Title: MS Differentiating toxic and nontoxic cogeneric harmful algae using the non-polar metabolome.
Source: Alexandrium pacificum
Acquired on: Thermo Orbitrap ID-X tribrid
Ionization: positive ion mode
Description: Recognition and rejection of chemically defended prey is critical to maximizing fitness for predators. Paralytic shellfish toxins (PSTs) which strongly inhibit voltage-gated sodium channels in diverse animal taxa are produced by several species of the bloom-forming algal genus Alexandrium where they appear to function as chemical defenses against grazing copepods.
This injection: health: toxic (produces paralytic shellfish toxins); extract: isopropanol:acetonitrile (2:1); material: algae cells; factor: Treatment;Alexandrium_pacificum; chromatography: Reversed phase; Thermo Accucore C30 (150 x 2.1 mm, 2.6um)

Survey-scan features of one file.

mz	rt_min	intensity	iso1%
151.035	0.74	3.0e6	7
170.066	0.74	3.0e6	8
174.149	0.74	1.6e6	-
252.144	0.74	9.9e5	-
680.424	0.74	7.6e5	69
245.113	0.75	2.5e6	-
194.118	0.75	2.3e6	-
178.123	0.75	2.0e6	-
285.145	0.75	1.1e6	-
223.989	0.75	1.1e6	25
242.000	0.75	1.1e6	21
636.398	0.75	1.0e6	-
658.411	0.75	8.7e5	44
179.074	0.75	7.9e5	-
481.262	0.76	1.9e6	22
525.288	0.76	1.2e6	27
261.131	0.76	1.2e6	-
569.314	0.76	1.1e6	-
217.105	0.76	8.0e5	-
317.171	0.76	7.5e5	-
613.341	0.76	7.4e5	37
614.385	0.76	7.3e5	75
696.438	0.77	3.6e6	35
305.157	0.77	3.4e6	11
437.236	0.77	3.1e6	17
453.845	0.77	2.6e6	92
740.464	0.77	2.5e6	34
372.259	0.77	1.7e6	-
784.490	0.77	1.5e6	-
701.494	0.77	1.5e6	-
828.517	0.77	9.1e5	-
285.025	0.77	8.7e5	-
872.542	0.77	7.9e5	62
328.233	0.77	7.5e5	-
300.202	0.78	4.2e6	11
409.183	0.78	3.1e6	-
153.034	0.78	2.7e6	-
213.091	0.78	2.6e6	-
365.157	0.78	2.4e6	-
171.044	0.78	2.2e6	-
239.149	0.78	2.1e6	-
453.210	0.78	1.7e6	-
415.254	0.78	1.5e6	-
905.680	0.78	1.2e6	69
416.285	0.78	1.2e6	-
497.236	0.78	1.2e6	-
190.159	0.78	1.1e6	-
309.131	0.78	1.0e6	-
696.538	0.78	1.0e6	-
321.131	0.78	9.6e5	-
227.175	0.79	2.2e6	-
345.191	0.79	2.0e6	-
306.155	0.79	1.9e6	-
246.134	0.79	1.5e6	-
322.201	0.79	1.1e6	-
308.186	0.80	4.8e6	-
216.123	0.80	4.6e6	-
273.133	0.80	4.2e6	-
348.165	0.80	3.6e6	-
331.175	0.80	3.0e6	-
222.149	0.80	2.4e6	-
364.197	0.80	1.8e6	-
199.097	0.80	1.8e6	-
264.160	0.80	1.3e6	-
201.112	0.80	1.2e6	-
345.154	0.80	1.1e6	-
229.107	0.80	9.4e5	-
236.165	0.80	9.3e5	-
230.139	0.81	4.6e6	-
362.181	0.81	4.4e6	-
297.133	0.81	4.0e6	-
318.155	0.81	3.7e6	-
315.144	0.81	3.6e6	-
350.217	0.81	3.6e6	-
330.155	0.81	3.3e6	-
288.144	0.81	3.3e6	-
406.207	0.81	2.9e6	-
195.102	0.81	2.7e6	-
258.134	0.81	2.6e6	-
373.186	0.81	2.5e6	-
292.191	0.81	2.5e6	-
292.175	0.81	2.4e6	-
320.170	0.81	2.3e6	-
278.160	0.81	2.0e6	-
359.170	0.81	2.0e6	-
276.144	0.81	1.9e6	-
233.117	0.81	1.8e6	-
408.223	0.81	1.8e6	-
271.118	0.81	1.8e6	-
283.118	0.81	1.4e6	-
313.128	0.81	1.2e6	-
334.201	0.81	1.1e6	-
389.217	0.81	1.1e6	-
476.213	0.81	1.0e6	-
301.128	0.81	9.3e5	-
420.186	0.81	8.2e5	-
253.107	0.81	8.0e5	-
375.201	0.81	7.6e5	-
418.207	0.82	4.9e6	19
420.223	0.82	4.1e6	21
